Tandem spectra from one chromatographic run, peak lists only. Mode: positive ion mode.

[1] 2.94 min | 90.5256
88.0227 100

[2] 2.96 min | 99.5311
88.0354 18, 97.0286 100, 97.9913 50

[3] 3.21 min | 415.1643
93.0731 15, 105.0700 15, 125.1002 14
131.0466 18, 165.0999 36, 167.0655 22
187.0487 17, 209.0482 18, 211.0612 14
217.1241 14, 227.0584 23, 235.1094 16
245.0689 37, 251.1722 14, 262.1252 15
263.0822 49, 264.1022 16, 281.0822 18
314.1287 14, 320.1367 14, 327.1615 16
328.1683 15, 353.1138 21, 359.2562 15
367.1220 14, 377.1552 14, 392.1882 21
415.1639 100

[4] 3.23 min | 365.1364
125.0631 7, 125.1181 7, 163.1087 10
171.1168 7, 173.0918 7, 173.1293 7
180.0524 7, 196.0558 7, 203.0999 7
211.0994 7, 212.1609 8, 243.1057 11
258.0630 7, 262.0836 9, 265.1482 7
270.1104 7, 271.0834 7, 289.0229 7
291.0579 7, 291.1171 9, 295.1219 7
324.1623 7, 330.0847 10, 332.0490 7
349.1755 9, 363.1756 9, 363.2060 10
365.1391 100

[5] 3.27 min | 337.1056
91.0606 9, 110.0744 6, 111.0814 8
112.0061 6, 143.1063 6, 188.0521 6
204.0928 8, 207.1404 6, 210.0751 8
215.1459 6, 219.1386 8, 221.1120 6
222.0650 7, 225.9991 6, 236.1075 6
242.1054 8, 244.0940 7, 252.1308 6
266.0738 7, 269.1342 6, 277.0060 6
290.2079 7, 301.1604 7, 305.1795 6
319.1488 6, 330.1461 6, 335.1809 20
337.1065 100

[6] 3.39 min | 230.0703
105.0326 40, 106.0354 21, 106.9986 6
128.1204 5, 133.1020 8, 135.0807 6
135.1149 11, 142.0547 5, 145.0152 10
149.0594 7, 150.0611 26, 153.1298 10
160.9923 14, 172.0999 6, 173.1185 8
177.1274 7, 179.0057 13, 195.1386 12
195.1688 6, 197.0132 9, 198.0290 6
209.0679 10, 211.0728 8, 211.8396 5
214.1551 6, 215.0201 16, 218.0658 7
230.0705 100

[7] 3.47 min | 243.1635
80.0523 33, 93.0651 29, 99.0471 49
105.0334 30, 111.0451 32, 111.0830 34
123.0801 36, 139.0775 54, 153.1262 32
165.1260 75, 181.1266 45, 182.1532 100
183.0958 29, 185.0789 30, 187.1344 48
200.1619 51, 201.1661 30, 203.0234 30
203.0623 40, 207.1378 52, 209.1185 52
222.1273 36, 223.0854 30, 224.1052 43
224.1379 32, 225.1519 47, 227.1282 31
243.1601 29

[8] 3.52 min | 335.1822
85.0685 9, 91.0586 8, 93.0674 11
121.1016 6, 122.0964 7, 127.1164 8
132.1026 7, 133.0824 9, 139.0728 13
144.9196 6, 149.0603 7, 150.0632 10
152.9575 6, 164.0775 8, 177.0939 7
196.1198 7, 208.1001 7, 229.7355 7
245.1211 7, 247.0721 10, 255.1138 7
277.1069 8, 281.1876 10, 308.2121 7
317.2023 8, 333.1281 7, 333.1682 7
335.1817 100

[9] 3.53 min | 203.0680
105.0374 49, 111.1177 19, 115.0394 23
123.1156 22, 125.0935 21, 130.0937 25
138.1380 19, 139.9604 19, 140.0004 23
143.1038 24, 147.0503 23, 157.0864 25
159.0307 23, 163.0303 33, 163.0807 23
165.0620 25, 167.1041 27, 167.1324 33
169.0915 26, 170.0572 33, 184.0735 31
184.1021 63, 185.1487 28, 187.1071 23
191.0657 30, 192.0949 24, 193.0904 28
203.0676 100

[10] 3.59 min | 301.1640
99.0430 26, 109.1044 23, 111.0791 37
125.0655 25, 133.0824 24, 137.0582 33
139.0740 25, 149.0994 30, 153.8661 25
163.1138 100, 181.0246 23, 181.0537 36
183.1135 22, 201.0817 23, 205.1201 37
206.1257 22, 209.1197 40, 210.1355 25
212.0843 30, 220.0901 22, 227.1252 69
228.1277 26, 234.1075 23, 259.0878 26
265.1432 64, 267.1936 31, 277.1165 23
283.1584 95

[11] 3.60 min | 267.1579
101.0615 6, 109.1003 9, 121.0660 8
123.0451 6, 123.0760 10, 135.0784 10
155.0695 6, 158.1073 6, 172.0986 6
173.0650 6, 179.0825 7, 181.0140 6
186.1104 7, 191.0850 6, 193.0883 6
196.0529 7, 207.1747 6, 209.0792 7
215.0200 7, 220.0872 6, 224.0931 6
225.1658 6, 228.1050 6, 231.1362 7
235.1277 7, 236.0952 6, 244.1172 7
267.1562 100

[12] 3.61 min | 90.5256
79.0168 52, 81.5194 100, 88.0232 60

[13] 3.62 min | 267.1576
83.0561 6, 95.0884 8, 111.1157 8
131.0877 6, 135.1177 6, 138.1272 6
157.0716 7, 160.9979 7, 184.0913 10
186.1111 7, 188.1475 9, 199.0767 7
209.1056 8, 218.1038 7, 222.7885 8
225.0913 7, 227.0584 7, 229.1513 8
230.1003 6, 231.1436 13, 235.1126 9
236.1594 7, 237.1320 9, 246.0658 8
249.1482 13, 261.1060 6, 263.0715 6
267.1574 100

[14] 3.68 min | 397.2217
105.0310 23, 125.0987 22, 157.0839 24
161.0974 27, 167.0611 23, 177.0688 26
177.1288 26, 181.1263 24, 183.1199 27
198.1099 26, 209.1191 26, 227.1331 24
234.1014 25, 235.1683 100, 267.0994 23
276.1659 23, 282.1184 24, 293.1360 26
305.1411 24, 351.6993 25, 354.6810 24
355.0555 25, 364.2023 26, 379.2080 33
395.1321 23, 395.2054 49, 395.2361 25
397.2161 61

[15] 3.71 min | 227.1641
86.1206 36, 104.9151 29, 105.0373 63
113.0500 31, 121.0988 28, 127.0749 44
128.0775 32, 130.0901 31, 133.1057 37
149.0606 33, 149.1358 32, 151.0768 34
152.1176 38, 154.0610 33, 169.1254 33
173.1337 30, 191.1452 32, 192.0839 29
196.0960 29, 202.1035 29, 205.0865 34
206.0571 30, 209.1546 100, 210.1555 30
211.1281 44, 214.1083 43, 215.1248 32
227.1615 54

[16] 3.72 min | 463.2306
107.0501 39, 111.0590 22, 147.0783 39
159.0762 34, 189.1270 34, 190.0530 33
231.1358 26, 240.1602 23, 244.0426 23
247.1271 25, 251.1468 30, 261.1116 27
278.1519 24, 281.1559 54, 294.1764 24
307.1685 81, 317.1060 23, 326.1718 34
349.1814 39, 350.1201 23, 356.6870 23
373.6920 22, 382.1408 22, 409.2036 28
426.4995 25, 461.2112 44, 461.2543 45
463.2250 100

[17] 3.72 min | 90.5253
79.0185 28, 81.5194 42, 88.0220 100
90.5244 58

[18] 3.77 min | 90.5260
79.0173 95, 85.5202 7, 87.0067 27
88.0232 100, 90.5253 40

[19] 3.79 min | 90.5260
88.0223 100, 88.1847 18, 90.5264 42

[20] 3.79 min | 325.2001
95.0839 91, 107.0521 62, 114.0947 69
119.0857 69, 123.1136 78, 139.1057 75
149.0584 59, 155.1060 61, 165.0912 100
169.0917 62, 169.1324 61, 187.0883 60
203.0320 60, 209.1534 59, 211.1065 61
211.1342 88, 219.1396 62, 220.1052 63
229.9708 85, 231.1965 68, 236.1443 66
275.1166 59, 285.2800 100, 291.1632 60
291.1978 92, 314.1641 64, 323.1037 76
323.1857 66

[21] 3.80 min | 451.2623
128.1272 14, 180.1379 10, 210.0839 13
210.1156 11, 223.1063 11, 223.1271 12
225.1136 20, 235.1591 10, 242.1597 11
245.1417 11, 261.1126 10, 263.1083 11
269.1418 11, 274.1611 13, 285.0181 12
295.1836 10, 314.1042 12, 337.1005 13
350.1541 11, 361.1887 12, 393.2223 15
397.2432 10, 416.2348 10, 433.2612 14
435.2355 11, 449.2128 27, 449.2530 34
451.2640 100

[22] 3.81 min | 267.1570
97.1011 18, 105.0333 15, 109.0734 14
121.1083 14, 123.0826 20, 133.1008 23
134.1051 13, 164.0623 15, 165.0851 16
173.0938 15, 178.1313 19, 178.9974 14
179.0879 16, 181.1906 14, 185.0903 15
186.0697 18, 186.9277 15, 191.0659 16
192.0592 14, 196.1031 14, 207.1175 15
213.0856 19, 231.1069 15, 248.2192 17
249.1498 21, 255.0979 14, 259.1307 16
267.1569 100

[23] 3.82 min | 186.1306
85.0280 32, 96.0330 20, 96.0544 26
99.0628 37, 107.1158 23, 109.1033 28
123.0774 30, 125.9846 35, 141.1344 19
143.9957 21, 145.1029 56, 146.0995 22
151.1128 24, 155.0522 20, 156.0739 23
162.0049 20, 163.1132 100, 163.1366 23
164.1248 22, 166.0828 21, 167.1104 32
167.1504 24, 169.0735 23, 169.1226 27
181.9434 23, 183.0930 20, 184.1222 21
186.1313 52

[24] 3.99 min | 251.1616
99.0451 18, 105.0334 18, 117.0894 17
131.0854 22, 133.9693 17, 135.0808 16
135.1132 17, 147.1228 25, 148.0841 21
151.1116 16, 159.1140 17, 162.0947 20
178.0757 17, 181.0917 20, 183.0313 16
189.0623 21, 195.0327 17, 202.0869 16
209.0880 17, 210.1012 24, 226.0978 16
229.0972 24, 233.0650 19, 235.7747 16
242.0869 16, 244.1391 20, 249.1514 20
251.1622 100

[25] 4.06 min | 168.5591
83.0886 71, 93.0712 42, 97.9892 44
104.9289 50, 105.0352 100, 106.0341 56
110.0097 49, 111.0863 56, 115.0074 34
116.9687 50, 119.0877 41, 133.0151 48
141.0869 45, 145.0224 29, 146.0322 48
147.9775 30, 148.0428 56, 149.0703 52
149.0946 39, 149.9663 54, 151.0699 40
151.1172 31, 153.0902 59, 156.0316 52
157.0116 31, 157.0505 93, 161.0406 40
166.0600 83

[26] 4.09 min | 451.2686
116.0762 9, 129.0538 13, 161.1342 9
184.1169 9, 185.0826 10, 203.1159 9
233.1960 9, 247.1305 10, 251.1206 11
261.1096 13, 280.1486 9, 285.1390 10
323.1201 9, 333.2095 9, 334.0993 9
335.0921 9, 347.2063 9, 349.2023 11
367.1804 9, 375.2006 9, 418.2403 11
431.2234 13, 433.2534 15, 449.2011 15
449.2512 42, 449.2878 24, 449.3354 10
451.2655 100

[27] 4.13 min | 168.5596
77.0393 8, 82.0427 8, 83.0887 8
85.0648 7, 102.0433 9, 105.0334 100
105.0599 11, 106.0388 18, 109.0609 10
112.9951 6, 115.0068 30, 115.0267 7
123.0407 9, 124.9986 7, 126.0851 7
127.9854 6, 130.9793 15, 133.0177 17
136.0554 8, 139.0400 9, 141.1296 8
151.0285 7, 151.1116 7, 157.0525 61
158.0574 9, 162.8295 6, 165.0493 9
166.0579 23

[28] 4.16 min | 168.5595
98.0010 12, 99.0114 11, 105.0345 100
106.0349 21, 108.0851 14, 109.0609 13
109.1128 12, 112.9896 13, 115.0044 25
123.0054 11, 123.1267 10, 125.9846 11
131.0012 16, 133.0185 21, 133.0349 19
133.1014 20, 135.0438 16, 140.0593 11
142.1257 9, 143.9972 10, 147.0600 18
148.0453 12, 150.0259 12, 151.1111 14
155.9622 10, 157.0526 40, 158.0548 10
166.0555 68

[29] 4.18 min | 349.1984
89.0606 6, 99.0430 10, 101.0616 13
105.0343 7, 109.1066 8, 111.0780 6
121.0989 11, 129.0560 8, 175.0876 7
183.0016 7, 183.0983 9, 195.0334 6
196.1337 9, 201.1213 6, 222.0650 6
229.1083 7, 232.1254 8, 243.1366 7
248.0924 8, 257.1428 8, 258.0990 18
282.0618 7, 293.1753 10, 305.1803 8
313.1583 9, 333.2251 6, 347.1876 10
349.1996 100

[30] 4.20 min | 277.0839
105.0314 23, 123.1158 25, 124.0773 27
139.0753 19, 159.1166 21, 161.1343 21
163.0752 49, 166.0532 23, 183.1202 32
193.1051 19, 197.0078 25, 203.1397 20
205.1652 26, 231.1392 24, 233.1233 20
237.0526 22, 240.1021 28, 242.1799 20
245.0721 20, 248.0880 26, 257.1792 29
258.1045 73, 258.1462 24, 259.1631 22
260.1786 29, 268.1341 29, 271.1802 24
277.0833 100

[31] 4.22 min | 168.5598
86.0581 9, 98.0997 7, 100.0743 9
105.0342 100, 106.0343 10, 115.0166 11
116.0078 7, 116.0313 9, 127.9923 7
130.9976 10, 133.0141 9, 135.8214 10
147.0386 8, 148.0426 10, 149.0173 7
150.0652 8, 151.0228 12, 151.0776 9
157.0505 58, 158.0526 7, 158.1851 7
160.0535 7, 160.8191 8, 166.0571 69
167.0569 8

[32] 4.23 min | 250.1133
83.0834 23, 105.0343 40, 106.0384 23
107.0420 23, 117.0960 28, 142.0667 27
169.0867 22, 189.0926 47, 191.2339 28
197.0094 22, 197.1796 23, 198.9873 27
199.0995 22, 201.0771 35, 203.0699 26
209.1975 28, 211.0853 38, 213.1615 28
218.0367 29, 221.0686 31, 229.0952 26
230.0826 23, 231.0517 25, 231.1423 22
231.1696 28, 238.0907 24, 239.1158 24
250.1122 100

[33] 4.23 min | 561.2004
147.0844 5, 160.9905 33, 161.9925 10
167.0711 8, 170.1302 6, 179.0019 12
203.1115 7, 221.1499 6, 258.1026 5
261.1107 10, 277.0747 6, 295.0857 32
296.0839 9, 313.0948 7, 320.1863 7
323.0816 100, 323.1441 10, 323.1814 11
324.0863 20, 325.0905 6, 325.2041 6
341.0920 45, 357.1702 6, 390.1979 6
515.1949 17, 516.2020 15, 517.2045 7
540.3301 6

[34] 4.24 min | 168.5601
95.0846 7, 96.9941 14, 105.0333 100
105.0584 9, 106.0375 17, 106.8610 7
107.0831 8, 112.9916 16, 113.9929 8
115.0107 14, 116.0120 10, 117.0917 7
123.1247 8, 126.0540 8, 126.0741 8
131.0028 10, 132.0068 7, 133.0200 17
133.1056 10, 141.0731 7, 148.0480 7
154.8595 7, 157.0508 57, 158.0326 9
158.0501 7, 166.0570 38

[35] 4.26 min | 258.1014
93.0722 4, 105.0332 27, 106.0356 5
116.0483 3, 125.0981 4, 139.1104 5
157.0492 4, 160.9928 15, 163.0755 10
164.0809 11, 173.0452 3, 175.0692 3
179.0039 11, 179.0333 6, 187.0719 4
197.0128 8, 197.0817 23, 198.0757 4
207.0518 4, 209.0627 4, 215.0210 8
215.0668 4, 215.0959 3, 219.0365 3
223.1330 3, 239.0310 3, 240.1337 7
258.1023 100

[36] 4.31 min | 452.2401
261.1104 100, 262.1115 15, 263.1150 4

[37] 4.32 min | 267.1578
87.0475 9, 93.0712 6, 99.0450 12
109.1066 6, 121.1028 7, 123.1179 6
135.0807 6, 135.1177 10, 143.0611 7
149.0140 6, 156.1037 6, 167.0821 8
175.0823 6, 185.0568 6, 186.0751 7
201.0846 6, 207.1031 6, 207.1357 6
215.1454 6, 217.1007 7, 225.1322 8
238.1219 6, 245.1060 6, 247.1022 6
248.1023 6, 251.0715 6, 260.1527 8
267.1553 100

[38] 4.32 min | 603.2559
167.1067 6, 210.1587 5, 259.0891 5
261.1117 41, 261.1495 6, 262.1102 6
265.1016 5, 269.1015 4, 363.1741 7
363.2134 6, 365.1371 100, 365.1772 7
365.1839 5, 365.2253 5, 365.3714 5
366.1385 43, 366.1995 7, 367.1621 5
369.1937 9, 386.2523 4, 387.2013 6
392.7107 4, 428.7486 4

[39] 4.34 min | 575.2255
179.1490 8, 234.0991 7, 249.1801 8
259.0948 11, 260.0965 7, 261.1094 70
262.1139 23, 289.1477 9, 290.1595 8
291.1560 11, 295.0807 8, 303.1703 10
327.1902 8, 334.1715 11, 337.1030 100
337.1979 9, 338.1053 40, 339.1107 9
349.1721 8, 365.1353 15, 397.2030 7
454.7582 8, 463.2645 8, 519.3411 9
533.6518 8, 557.2918 8, 573.3051 15
573.3435 7

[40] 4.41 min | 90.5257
79.0175 86, 84.6381 43, 88.0230 100

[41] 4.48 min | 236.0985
97.0649 29, 99.0459 32, 105.0362 27
107.0849 27, 115.0744 100, 119.0856 40
125.0955 77, 131.0557 41, 152.9869 35
163.0727 53, 167.1580 26, 172.0308 27
177.1215 35, 178.1179 26, 189.1113 37
192.0867 25, 195.0853 31, 197.0870 25
204.0841 37, 205.0851 26, 205.1278 31
206.0828 32, 207.1517 41, 215.0753 26
223.0911 30, 225.0762 27, 227.0541 49
236.0994 61

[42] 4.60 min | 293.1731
91.0567 73, 115.1056 40, 123.0451 41
127.1141 37, 135.0818 36, 137.0636 36
141.1130 41, 145.0967 40, 149.1340 36
169.1200 46, 175.1496 38, 184.1032 69
204.0983 38, 205.0652 46, 205.1592 40
217.9158 44, 228.1020 37, 231.1207 48
237.0951 40, 244.2880 52, 257.1922 36
265.1566 56, 272.1334 41, 277.1754 100
277.2066 53, 285.1152 39, 291.1685 40
293.1729 69

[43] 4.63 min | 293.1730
109.1066 24, 129.0921 26, 131.0740 25
134.1052 31, 137.0590 29, 151.0700 25
169.1614 28, 177.1271 28, 178.0916 24
181.0328 26, 194.1230 24, 195.1382 28
211.0618 26, 217.0679 28, 227.0673 37
230.1576 36, 235.0394 27, 237.1595 26
257.1790 25, 269.0657 28, 275.2040 31
277.2176 76, 283.1213 25, 283.1548 28
283.1882 31, 284.0487 34, 284.1392 26
293.1729 100

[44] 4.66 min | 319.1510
83.0886 14, 95.0903 19, 105.0699 15
107.0870 13, 109.1071 19, 141.0846 13
175.0533 15, 195.0936 16, 206.0857 14
247.0958 15, 248.1408 18, 259.1722 14
260.1365 15, 261.0994 14, 261.1637 14
270.1494 13, 274.1245 16, 275.0997 13
283.1947 16, 285.1017 16, 288.1580 15
289.1376 29, 292.2970 18, 295.1251 14
299.1142 15, 301.1818 15, 310.1802 17
319.1504 100

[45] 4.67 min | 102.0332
79.0203 46, 88.0227 100, 88.1192 15
91.0017 41, 97.0261 56, 100.0355 54

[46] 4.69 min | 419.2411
99.0430 13, 113.0775 9, 125.0891 10
127.0771 8, 141.1059 8, 146.0635 8
153.0952 8, 154.0981 8, 161.1543 7
209.0516 8, 227.1237 7, 230.1635 7
231.1246 8, 249.0938 13, 257.1534 8
259.1307 9, 262.1285 11, 267.1709 9
296.1028 8, 315.2007 8, 341.7998 8
359.2148 10, 381.6552 7, 387.1984 7
401.2199 7, 417.2183 10, 417.2573 16
419.2396 100

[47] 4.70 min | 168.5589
81.0676 47, 85.0648 41, 93.0674 41
99.0450 51, 105.0311 100, 107.0870 35
109.0650 51, 112.9951 43, 115.0053 27
123.1179 59, 133.0618 52, 144.9913 34
151.0284 42, 151.1139 53, 155.0374 46
157.0491 41

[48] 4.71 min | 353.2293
95.0477 16, 105.0700 19, 111.0842 17
114.0897 30, 125.0983 17, 137.0916 16
179.1065 16, 189.1660 16, 213.1088 18
221.1947 16, 227.0553 16, 251.0558 16
270.3227 18, 275.1163 17, 285.2260 16
286.0930 15, 291.2036 15, 302.1617 15
303.0817 15, 313.0547 17, 318.1833 18
335.1610 22, 337.2021 15, 340.1258 15
343.1833 15, 351.2167 23, 351.2707 15
353.2301 100

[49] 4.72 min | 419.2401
161.0880 11, 186.0670 13, 191.1098 12
203.7605 13, 212.0942 11, 215.1337 13
226.2173 20, 229.1429 17, 240.2293 31
241.1480 14, 245.1399 15, 271.2453 13
292.1612 15, 293.1373 13, 297.2363 13
302.0062 17, 310.1838 11, 311.1545 13
337.2024 13, 362.2812 14, 363.6978 13
385.2682 14, 400.2084 11, 403.2520 22
406.1727 11, 417.2107 17, 417.2920 19
419.2412 100

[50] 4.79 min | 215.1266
93.0673 44, 94.0770 68, 105.0550 100
109.1046 70, 127.0378 48, 136.0807 48
146.0658 73, 151.1456 68, 154.9036 40
169.0139 47, 172.0672 53, 173.1146 47
176.0990 67, 179.0685 61, 179.1436 44
181.0995 48, 181.1637 51, 185.0052 43
194.0896 72, 195.0908 60, 197.0088 40
197.1149 56, 197.1595 61, 202.1207 55
203.1092 78, 205.1107 63, 207.0314 43
213.0390 38

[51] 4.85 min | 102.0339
78.9691 21, 79.0190 100, 88.0243 80
91.0246 19, 92.0727 15, 97.0292 45
100.0289 19

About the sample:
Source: Homo sapiens
Mass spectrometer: maXis (Bruker Daltonics maXis series)
Preparation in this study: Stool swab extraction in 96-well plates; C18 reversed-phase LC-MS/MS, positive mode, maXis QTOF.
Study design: Human stool samples were profiled to compare high and low biomass swab and extraction approaches by LC-MS/MS. Runs include a dilution series of a stool sample and plate-based swab extractions.
Sample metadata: material: human stool
Title: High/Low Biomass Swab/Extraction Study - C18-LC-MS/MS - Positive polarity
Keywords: HighBiomass, LowBiomass
